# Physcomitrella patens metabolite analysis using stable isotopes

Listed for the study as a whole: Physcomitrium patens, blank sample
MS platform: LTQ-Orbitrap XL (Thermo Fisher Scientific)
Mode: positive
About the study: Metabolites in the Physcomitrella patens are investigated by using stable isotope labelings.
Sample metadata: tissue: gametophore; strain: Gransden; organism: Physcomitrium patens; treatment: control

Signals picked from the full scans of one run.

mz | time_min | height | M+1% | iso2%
883.469 | 41.78 | 2.4e4 | 51 | -
1129.015 | 41.82 | 9.2e4 | - | -
386.363 | 41.91 | 3.2e4 | 23 | -
1128.680 | 41.96 | 9.1e4 | 45 | -
822.485 | 41.96 | 1.8e4 | 40 | -
583.415 | 42.01 | 1.6e5 | 45 | 9
315.093 | 42.14 | 1.4e5 | 20 | 12
540.426 | 42.14 | 6.8e4 | 26 | -
224.063 | 42.14 | 4.8e4 | - | -
281.051 | 42.14 | 1.9e4 | - | -
1129.349 | 42.23 | 6.8e4 | 10 | -
1128.346 | 42.23 | 4.6e4 | - | -
343.227 | 42.27 | 1.9e4 | 20 | -
605.142 | 42.32 | 3.9e4 | 15 | 20
546.356 | 42.32 | 2.6e4 | 28 | -
671.340 | 42.36 | 2.3e4 | 39 | -
1130.017 | 42.36 | 2.0e4 | - | -
376.288 | 42.41 | 5.4e4 | - | -
838.523 | 42.41 | 2.3e4 | 55 | 15
213.149 | 42.46 | 1.4e5 | 11 | -
390.303 | 42.46 | 7.9e4 | 17 | -
381.243 | 42.46 | 2.8e4 | 22 | -
181.122 | 42.46 | 2.2e4 | - | -
496.340 | 42.59 | 6.4e4 | 27 | -
536.165 | 42.68 | 2.2e4 | - | -
852.560 | 42.73 | 2.7e4 | 48 | -
836.537 | 42.73 | 2.1e4 | - | -
281.248 | 42.77 | 2.6e4 | - | -
280.264 | 42.87 | 4.0e4 | - | -
808.570 | 43.00 | 6.8e4 | 47 | 11
480.309 | 43.00 | 5.5e4 | 27 | -
643.253 | 43.04 | 2.4e4 | - | -
642.376 | 43.04 | 1.8e4 | 38 | -
312.362 | 43.13 | 5.3e4 | 18 | -
546.355 | 43.13 | 1.6e4 | - | -
748.476 | 43.18 | 9.7e4 | 44 | 10
523.326 | 43.22 | 1.1e5 | 33 | -
558.363 | 43.22 | 9.8e4 | 30 | -
379.284 | 43.22 | 3.2e4 | 26 | -
287.237 | 43.22 | 2.7e4 | 17 | -
541.337 | 43.22 | 2.7e4 | 31 | -
886.515 | 43.27 | 1.5e5 | 50 | 13
689.425 | 43.27 | 1.0e5 | 38 | 8
527.373 | 43.27 | 8.2e4 | 35 | 6
851.478 | 43.27 | 5.6e4 | 47 | 12
485.287 | 43.27 | 3.0e4 | 30 | -
869.489 | 43.27 | 2.7e4 | 45 | -
713.426 | 43.31 | 4.1e4 | 53 | 9
499.327 | 43.36 | 8.5e4 | 28 | -
534.364 | 43.36 | 7.8e4 | 25 | -
355.284 | 43.36 | 2.7e4 | - | -
517.337 | 43.36 | 2.1e4 | 31 | -
343.227 | 43.40 | 2.8e4 | - | -
279.159 | 43.45 | 1.7e4 | 15 | -
618.377 | 43.49 | 1.8e4 | 32 | -
886.516 | 43.63 | 6.5e4 | 49 | -
689.426 | 43.63 | 4.8e4 | 41 | -
527.373 | 43.63 | 3.9e4 | 33 | -
851.479 | 43.63 | 2.4e4 | 46 | -
558.364 | 43.71 | 1.2e5 | 33 | -
541.337 | 43.71 | 4.9e4 | 27 | -
379.284 | 43.75 | 5.2e4 | 22 | -
345.282 | 43.80 | 4.4e4 | 22 | -
726.470 | 43.80 | 2.8e4 | 42 | 16
343.227 | 43.84 | 4.4e4 | 22 | -
642.377 | 43.84 | 2.0e4 | 33 | -
695.464 | 43.84 | 1.8e4 | - | -
468.442 | 43.89 | 1.4e5 | 30 | -
280.264 | 43.98 | 9.8e4 | 16 | -
534.364 | 43.98 | 4.2e4 | 29 | -
517.337 | 43.98 | 2.1e4 | 29 | -
355.284 | 44.02 | 1.8e4 | 21 | -
522.356 | 44.12 | 1.0e5 | 25 | 4
884.500 | 44.12 | 6.4e4 | 51 | -
867.474 | 44.12 | 5.1e4 | 47 | -
200.201 | 44.12 | 2.6e4 | - | -
703.405 | 44.12 | 2.6e4 | 52 | -
849.463 | 44.12 | 2.5e4 | 41 | -
705.421 | 44.12 | 1.7e4 | 40 | -
102.091 | 44.26 | 1.5e5 | - | -
774.491 | 44.26 | 2.1e4 | 44 | -
613.483 | 44.44 | 1.6e5 | - | -
884.500 | 44.44 | 6.9e4 | 47 | 10
867.473 | 44.44 | 4.3e4 | 47 | 16
842.510 | 44.44 | 3.4e4 | 40 | -
825.484 | 44.44 | 3.0e4 | 46 | -
938.592 | 44.44 | 2.9e4 | - | -
849.463 | 44.44 | 2.6e4 | 65 | 15
959.570 | 44.44 | 2.1e4 | 57 | -
757.525 | 44.44 | 1.9e4 | 41 | -
796.541 | 44.44 | 1.8e4 | 28 | -
775.535 | 44.49 | 9.6e4 | 48 | 12
719.400 | 44.49 | 2.6e4 | 40 | -
506.324 | 44.49 | 1.9e4 | 23 | -
610.371 | 44.53 | 7.4e4 | 34 | -
614.486 | 44.58 | 6.9e4 | 21 | 4
937.588 | 44.58 | 5.9e4 | - | -
354.319 | 44.58 | 4.9e4 | - | -
410.301 | 44.58 | 1.6e4 | - | -
752.515 | 44.63 | 2.0e4 | 44 | -
